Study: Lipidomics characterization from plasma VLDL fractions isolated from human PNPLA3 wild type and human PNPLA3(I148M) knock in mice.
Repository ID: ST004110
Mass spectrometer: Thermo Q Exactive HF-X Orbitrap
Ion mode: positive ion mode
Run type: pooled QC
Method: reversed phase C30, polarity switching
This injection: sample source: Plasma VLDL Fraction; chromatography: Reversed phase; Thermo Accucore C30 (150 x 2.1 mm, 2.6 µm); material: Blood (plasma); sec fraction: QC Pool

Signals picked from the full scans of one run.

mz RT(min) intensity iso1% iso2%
802.6061 12.83 5.8e5 70 -
896.6096 12.83 3.4e5 76 -
717.6141 12.83 1.9e5 - -
229.1295 12.85 7.2e5 - -
916.5276 12.85 4.7e5 47 -
359.1672 12.85 2.6e5 - -
204.1173 12.85 2.4e5 - -
336.3259 12.85 2.2e5 - -
790.6870 12.86 6.8e5 29 -
777.5441 12.86 6.2e5 86 -
796.5263 12.86 6.0e5 - -
842.5227 12.86 3.8e5 - -
1159.3319 12.86 3.7e5 97 -
399.2633 12.86 2.9e5 - -
267.2178 12.86 2.5e5 - -
685.5908 12.86 2.5e5 - -
297.1217 12.86 2.0e5 - -
456.7908 12.88 3.0e5 - -
758.1976 12.88 2.7e5 - -
333.1880 12.88 2.6e5 - -
277.1406 12.88 2.5e5 - -
719.6493 12.88 2.2e5 - -
759.9640 12.88 1.9e5 - -
232.1545 12.88 1.8e5 - -
999.2901 12.88 1.7e5 - -
705.5901 12.89 7.3e5 39 -
745.1715 12.89 3.8e5 - -
293.2333 12.89 2.9e5 - -
281.1220 12.89 2.2e5 - -
381.1493 12.89 1.7e5 - -
466.4048 12.91 3.2e5 - -
726.4629 12.92 1.1e6 59 -
701.4106 12.92 4.3e5 - -
300.2016 12.92 3.0e5 - -
230.2478 12.92 3.0e5 - -
615.4874 12.92 2.6e5 - -
339.1772 12.92 2.5e5 - -
270.2425 12.92 2.1e5 - -
731.6670 12.92 1.7e5 - -
834.6031 12.94 1.0e6 46 -
733.5072 12.94 4.6e5 72 -
722.5289 12.94 3.5e5 - -
876.2665 12.94 3.4e5 - -
743.6767 12.94 3.4e5 125 -
699.6398 12.94 3.1e5 51 -
894.2230 12.94 3.1e5 - -
761.6874 12.94 2.9e5 - -
785.6805 12.94 2.7e5 - -
793.5567 12.94 2.6e5 - -
243.1563 12.94 2.5e5 - -
527.4351 12.95 3.1e5 - -
814.7157 12.95 2.6e5 - -
725.6881 12.95 2.5e5 - -
1060.2532 12.95 2.5e5 - -
453.3252 12.95 2.0e5 - -
896.2241 12.95 1.9e5 72 -
311.1824 12.95 1.8e5 - -
240.1453 12.95 1.7e5 - -
790.5751 12.97 7.6e5 48 -
776.5476 12.97 5.2e5 - -
614.1810 12.97 2.5e5 - -
744.6758 12.97 2.4e5 - -
721.6213 12.97 2.3e5 - -
721.5077 12.98 5.5e5 43 -
549.5359 12.98 2.4e5 - -
751.6342 12.98 1.9e5 - -
832.2960 13.00 3.6e5 69 61
726.2140 13.01 8.9e5 71 60
1058.2989 13.01 6.5e5 - -
736.5070 13.01 5.0e5 47 -
253.2022 13.01 2.4e5 - -
1063.2481 13.01 2.1e5 - -
513.4195 13.01 2.0e5 - -
226.9514 13.01 1.8e5 - -
766.5384 13.03 8.9e5 47 17
1059.3004 13.03 7.4e5 88 66
792.5432 13.03 3.2e5 - -
276.1068 13.03 1.8e5 - -
904.2986 13.04 1.0e6 - -
905.2995 13.04 1.0e6 70 45
801.4953 13.04 6.8e5 52 -
231.1451 13.04 2.7e5 - -
765.5386 13.04 2.0e5 - -
235.1551 13.04 1.9e5 - -
215.0790 13.04 1.9e5 - -
217.1046 13.06 7.8e5 - -
833.5690 13.06 3.5e5 - -
819.5550 13.06 2.5e5 - -
926.2671 13.07 8.5e5 89 69
709.5160 13.07 2.0e5 - -
223.1183 13.07 2.0e5 - -
211.1805 13.07 1.8e5 - -
497.4247 13.07 1.8e5 - -
750.5270 13.07 1.7e5 - -
209.1010 13.08 4.4e5 - -
272.1548 13.08 2.0e5 - -
229.1546 13.08 1.7e5 - -
299.1097 13.10 3.9e5 - -
215.1254 13.10 3.6e5 - -
213.1097 13.10 2.3e5 - -
255.1814 13.10 2.2e5 - -
261.1312 13.10 2.2e5 - -
255.1063 13.10 2.1e5 - -
213.0868 13.10 2.1e5 - -
350.2664 13.10 2.0e5 - -
269.1720 13.10 2.0e5 - -
344.1761 13.10 1.8e5 - -
235.1301 13.10 1.8e5 - -
659.6042 13.10 1.7e5 - -
705.6388 13.11 3.4e5 - -
259.1399 13.11 2.2e5 - -
227.1754 13.11 2.2e5 - -
341.2662 13.11 1.9e5 - -
269.1971 13.11 1.8e5 - -
212.1586 13.11 1.7e5 - -
413.2661 13.13 3.1e5 - -
297.2032 13.13 1.8e5 - -
219.1450 13.14 2.0e5 - -
331.1125 13.14 1.9e5 - -
760.6687 13.16 3.7e5 - -
223.0699 13.16 2.0e5 - -
729.6602 13.17 1.0e6 - -
796.5844 13.17 8.5e5 52 -
716.5222 13.17 8.4e5 40 -
279.0932 13.17 2.8e5 - -
814.7171 13.17 2.4e5 - -
703.5400 13.17 2.1e5 - -
261.0656 13.19 6.5e5 - -
720.5545 13.19 2.8e5 - -
295.1876 13.19 2.8e5 - -
360.1803 13.19 2.7e5 - -
912.5842 13.19 2.7e5 - -
325.1613 13.19 2.5e5 - -
211.0925 13.19 2.2e5 - -
350.2980 13.19 2.0e5 - -
279.1063 13.19 1.9e5 - -
409.2545 13.19 1.8e5 - -
224.8548 13.20 3.6e5 - -
242.0347 13.20 2.9e5 - -
363.3103 13.20 2.1e5 - -
791.5711 13.22 6.0e5 - -
773.0888 13.22 5.6e5 - -
754.5529 13.22 5.2e5 - -
753.9873 13.22 4.3e5 - -
331.1723 13.22 3.1e5 - -
891.6524 13.22 3.1e5 - -
1140.9051 13.22 3.0e5 151 -
454.3131 13.22 2.9e5 - -
875.7579 13.22 2.4e5 - -
269.1606 13.22 1.9e5 - -
774.5907 13.23 7.6e5 - -
892.2942 13.23 5.8e5 57 43
797.6500 13.23 5.5e5 34 -
843.5836 13.23 5.4e5 51 -
396.2837 13.23 2.7e5 - -
911.5686 13.23 2.5e5 - -
288.2532 13.23 2.4e5 - -
231.0934 13.23 2.0e5 - -
665.5992 13.23 1.8e5 - -
327.1774 13.23 1.7e5 - -
909.5467 13.25 9.9e5 53 -
751.5995 13.25 6.7e5 - -
975.6270 13.25 5.8e5 62 -
753.2215 13.25 3.5e5 - -
764.0989 13.25 2.2e5 - -
416.7973 13.25 1.7e5 - -
764.6023 13.26 9.9e5 103 -
753.5116 13.26 5.4e5 - -
776.0978 13.26 5.3e5 - -
311.0451 13.26 4.5e5 - -
742.5399 13.26 3.9e5 - -
726.2148 13.26 3.1e5 60 -
339.1388 13.26 2.8e5 - -
980.2786 13.26 2.3e5 - -
248.1352 13.26 2.1e5 - -
780.5924 13.26 1.9e5 - -
227.0702 13.28 7.0e5 - -
268.0142 13.28 4.8e5 - -
257.1244 13.28 2.5e5 - -
392.3133 13.28 2.5e5 - -
277.1280 13.28 2.3e5 - -
294.1547 13.29 2.4e5 - -
859.7609 13.29 2.1e5 - -
423.3450 13.29 1.8e5 - -
719.6487 13.29 1.8e5 - -
237.1339 13.29 1.8e5 - -
381.1493 13.29 1.7e5 - -
890.2817 13.31 3.5e5 81 -
761.6879 13.31 3.1e5 - -
745.6574 13.32 1.0e6 53 15
759.6721 13.32 4.0e5 - -
517.2565 13.32 2.0e5 - -
240.1453 13.32 1.8e5 - -
818.6064 13.33 1.1e6 54 -
730.6658 13.33 3.7e5 - -
786.6817 13.33 3.5e5 - -
680.5774 13.33 3.2e5 - -
705.5903 13.33 2.7e5 - -
735.6381 13.33 2.6e5 - -
713.6557 13.33 2.3e5 - -
